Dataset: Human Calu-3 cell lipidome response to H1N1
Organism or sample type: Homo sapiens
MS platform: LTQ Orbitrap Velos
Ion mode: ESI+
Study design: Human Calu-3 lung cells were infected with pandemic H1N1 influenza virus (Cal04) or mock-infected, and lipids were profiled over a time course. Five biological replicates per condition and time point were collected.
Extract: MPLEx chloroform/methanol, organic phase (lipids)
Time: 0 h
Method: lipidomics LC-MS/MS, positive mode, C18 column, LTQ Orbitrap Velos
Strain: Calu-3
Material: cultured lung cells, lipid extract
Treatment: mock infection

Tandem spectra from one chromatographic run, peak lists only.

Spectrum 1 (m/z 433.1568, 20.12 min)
98.9842 100
208.9527 10
210.9497 13
244.9971 8
377.0909 5
433.1532 21

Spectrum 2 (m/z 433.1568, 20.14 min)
208.9921 8
210.9128 9
318.9836 12
320.8987 100
322.9045 83
335.1686 6
377.1655 32
415.2272 8

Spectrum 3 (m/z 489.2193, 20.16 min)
377.1013 48
401.0529 5
429.1668 5
433.2073 100
448.2177 14
471.3476 18
472.3353 6

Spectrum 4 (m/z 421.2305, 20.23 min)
266.2839 47
267.2871 30
309.1035 9
365.1661 100

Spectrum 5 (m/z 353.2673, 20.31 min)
109.0271 9
159.2022 6
166.9919 4
183.1045 6
195.1048 5
203.0633 5
209.1517 5
227.0777 4
239.1788 6
257.0118 6
261.2769 10
262.2541 5
265.1527 11
271.0773 6
275.1625 9
279.1954 8
283.1378 24
287.2460 17
293.1956 33
297.1208 5
310.3513 7
317.0831 8
322.0855 9
325.2140 5
335.2660 100
336.2749 13

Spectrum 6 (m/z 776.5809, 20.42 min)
184.0378 47
191.1925 9
342.2018 8
388.9282 7
390.2728 9
435.9837 6
451.0238 12
475.4479 11
492.7200 10
510.5213 7
512.3842 8
522.3058 18
541.3639 13
561.0734 8
562.6431 10
591.7250 94
602.8021 9
615.4648 15
619.1206 9
630.1621 12
633.4749 11
673.1602 21
678.7163 38
687.8813 6
691.2113 21
704.5336 13
712.2924 7
715.4292 8
716.4803 11
720.5765 25
729.5980 7
733.5367 8
742.3007 8
758.3986 100
759.4840 23
769.2621 16

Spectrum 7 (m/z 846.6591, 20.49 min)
173.1619 8
231.1186 33
233.1391 6
289.1423 14
347.1218 8
405.2643 8
465.1722 4
562.2586 9
564.1447 5
579.9134 5
606.1532 5
637.3158 4
657.7757 7
661.6320 77
662.4115 6
748.8086 4
759.6711 9
828.0535 14
828.9263 30
829.7244 100
838.0604 5

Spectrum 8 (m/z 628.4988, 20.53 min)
415.2364 19
610.3563 6
611.4693 100

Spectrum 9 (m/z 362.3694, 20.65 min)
119.0855 16
120.0888 19
121.0922 4
240.2685 2
241.2716 5
242.2746 4
243.2874 1
362.3690 100

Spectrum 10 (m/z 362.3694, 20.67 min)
119.0869 49
120.0267 42
121.0217 9
240.2266 22
241.2503 100
242.2309 87
243.2439 24
244.2895 18
318.7645 4
344.3510 16
345.2741 9

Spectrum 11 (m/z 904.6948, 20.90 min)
231.1071 25
233.1720 7
289.1125 12
291.2238 6
347.3135 9
349.2918 6
405.3129 4
407.3345 4
425.4417 6
465.4321 5
817.7010 9
845.9072 5
886.6962 16
887.6686 100

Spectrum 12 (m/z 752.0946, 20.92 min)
171.0569 9
566.5803 4
653.4980 69
654.4951 6
691.4001 4
733.4294 13
734.9661 100

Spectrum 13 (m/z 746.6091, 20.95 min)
183.9934 100
547.3377 13
605.5081 13
610.3831 4
686.4220 11
702.4052 4
703.4742 5
710.2212 4
728.3939 23
729.5486 29

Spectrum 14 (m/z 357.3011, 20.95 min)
115.0389 30
267.9677 5
282.2790 7
287.0060 11
296.2946 100
316.8577 16

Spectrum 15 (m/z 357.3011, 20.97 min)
115.1212 6
157.1222 4
181.1519 4
225.2559 7
233.1237 6
245.1922 6
247.2290 4
269.0382 23
273.1250 5
282.2996 12
296.2373 100
297.3087 6
301.2018 6
313.0552 5
315.2036 4
329.2706 5
339.2826 40
340.0117 8

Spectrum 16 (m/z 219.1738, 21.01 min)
81.0839 7
107.0730 8
111.0080 14
121.0877 17
141.0145 7
145.1146 58
163.1127 47
165.2089 20
178.9696 17
191.1864 5
201.1428 100
202.0129 10
203.2030 9

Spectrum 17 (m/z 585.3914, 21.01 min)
133.0860 7
219.1742 85
220.1775 100
221.1804 40

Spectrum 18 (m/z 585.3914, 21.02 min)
219.0927 96
220.0816 100
221.0811 50
512.4478 6
567.3684 26
568.5199 53

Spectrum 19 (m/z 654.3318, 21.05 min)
255.2067 5
315.2640 5
504.2061 15
569.2499 9
570.4470 4
581.5923 5
598.3525 100
622.4690 5
632.1083 10
637.3953 59
642.0977 4
645.1572 7

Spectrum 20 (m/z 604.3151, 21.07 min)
149.1501 6
161.0482 22
175.1032 8
217.2486 13
247.2032 8
250.2573 9
252.2745 12
263.2753 36
264.2699 40
265.3191 59
273.2036 16
279.7643 18
299.9965 34
319.2465 35
321.3336 36
323.8155 13
335.3443 11
341.2351 12
386.0742 34
421.0421 14
461.8240 13
463.2303 8
470.2372 100
492.2658 18
507.0026 19
510.4899 8
512.2861 21
529.6088 33
540.8638 20
545.4246 8
548.2026 14
570.0258 7
578.9563 18
585.9998 35
587.0951 11
601.3344 8

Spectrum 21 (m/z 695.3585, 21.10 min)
184.0768 6
229.0263 5
233.0434 5
252.2372 5
282.2552 7
327.2810 12
381.2827 7
385.9967 13
395.3697 7
494.1176 11
509.4019 7
524.6299 6
531.0187 16
574.3423 6
585.8901 6
590.6379 6
592.3649 13
596.5850 9
597.4826 14
610.3859 100
612.4831 5
613.2844 9
620.9275 6
635.6072 9
637.3347 11
639.3024 6
644.3006 9
645.4954 5
654.8309 6
656.8158 34
659.3386 13
665.4017 16
677.4669 37
678.5930 23
686.3062 22
687.0952 38

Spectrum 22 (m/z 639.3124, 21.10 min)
393.0857 5
394.0891 8
395.0912 7
526.1824 15
527.1854 33
582.2454 22
583.2480 100
639.3107 14

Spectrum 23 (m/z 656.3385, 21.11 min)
611.6028 5
639.2715 100

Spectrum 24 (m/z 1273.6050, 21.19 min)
525.2242 14
581.2766 37
637.3065 100

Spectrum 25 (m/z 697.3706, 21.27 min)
469.0998 10
525.1606 21
581.2409 100
637.3053 69
659.2863 13

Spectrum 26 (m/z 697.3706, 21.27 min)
183.9816 3
389.1667 4
499.3860 7
508.2392 4
556.2668 11
567.7182 3
599.6081 11
637.3242 33
638.3411 4
640.6427 7
641.3983 3
659.3334 56
679.6771 6
680.4579 6
683.0965 5
697.3708 100

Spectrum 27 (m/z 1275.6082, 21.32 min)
525.3423 15
526.1765 11
527.2264 5
581.3202 28
582.3787 34
583.3740 11
637.4165 54
638.3448 100
639.3634 69
957.3904 7

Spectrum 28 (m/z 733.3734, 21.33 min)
184.0492 100
257.1295 16
445.0318 4
452.2265 6
478.4088 20
515.2300 6
587.4730 34
642.0649 16
656.1404 67
659.4686 26
697.6066 20
714.2842 12
716.1241 10
717.3762 19
724.0222 5

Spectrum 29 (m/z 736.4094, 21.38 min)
100.1122 100
127.0754 4
184.0730 9
673.0643 4

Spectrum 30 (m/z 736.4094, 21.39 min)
297.3012 5
367.2199 6
442.0108 4
505.8825 5
607.3321 12
638.2178 4
659.4225 7
663.2115 12
681.3423 33
682.3300 4
698.2911 7
719.1475 100
719.7869 8

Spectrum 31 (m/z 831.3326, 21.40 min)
183.8993 27
522.3718 5
575.1841 8
612.6575 11
617.4474 16
638.6016 14
655.8734 10
733.7332 7
755.1816 14
789.3368 4
795.2990 4
799.4714 13
800.5344 4
801.4283 17
805.3542 13
812.8888 22
831.3245 100

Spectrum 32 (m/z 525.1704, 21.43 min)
141.0702 6
227.0471 5
239.0471 32
283.1101 5
295.1102 4
337.0244 17
393.0875 6
413.0560 13
469.1187 100
470.1220 20

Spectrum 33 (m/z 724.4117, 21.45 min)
301.0861 40
412.7625 21
459.2977 29
496.3564 67
569.5327 71
588.5312 44
590.1998 34
623.5435 28
644.4359 77
665.5676 10
679.5242 38
680.4459 34
696.9409 100
715.1416 39

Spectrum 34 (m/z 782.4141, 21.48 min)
146.9819 9
184.0728 100
599.4916 5
699.2213 7
700.2302 11
701.2239 5

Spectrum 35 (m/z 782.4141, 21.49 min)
250.1006 27
331.9356 19
492.9835 12
578.0729 17
599.7578 27
619.0205 31
660.3459 13
662.2734 37
695.2629 32
696.2700 21
697.3376 80
699.4368 12
708.5205 23
710.3665 70
722.4368 40
723.6598 100
738.2325 95
747.6666 30
763.2806 35
764.1952 55
765.1992 33
776.4453 37

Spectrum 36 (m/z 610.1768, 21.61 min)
149.0445 8
184.0728 16
221.0838 20
239.0947 7
281.0505 11
285.0092 10
299.0610 12
355.0694 100
400.9841 7
415.0359 8

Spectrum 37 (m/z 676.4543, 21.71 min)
184.1847 24
336.3326 11
350.3119 9
388.0933 13
425.9221 19
447.3273 16
448.3940 27
492.3807 16
539.3138 14
563.3918 15
564.0651 6
592.2563 22
604.6606 11
615.9318 17
618.2731 19
619.6168 31
620.3291 100
621.1803 12
653.7884 12
658.3944 40
659.2876 14
660.2758 25
667.8569 26

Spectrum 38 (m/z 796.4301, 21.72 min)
184.0307 11
575.3936 5
589.6465 5
610.2920 5
659.3318 5
660.3198 7
698.4633 8
709.6035 6
736.5298 24
737.6040 100
738.3009 5
752.4838 7
753.4692 7
765.5249 5
768.5319 5
778.5419 42
779.5154 33
786.4644 6

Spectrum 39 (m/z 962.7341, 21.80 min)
231.1034 17
233.1530 9
289.1236 12
291.2397 6
347.2395 8
349.2956 5
405.3204 5
465.4046 6
523.2272 4
904.7828 4
944.9202 17
945.7240 100

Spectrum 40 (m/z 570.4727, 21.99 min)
243.1212 73
283.2471 100
371.2400 9
552.3805 5
553.3888 20
561.8509 5
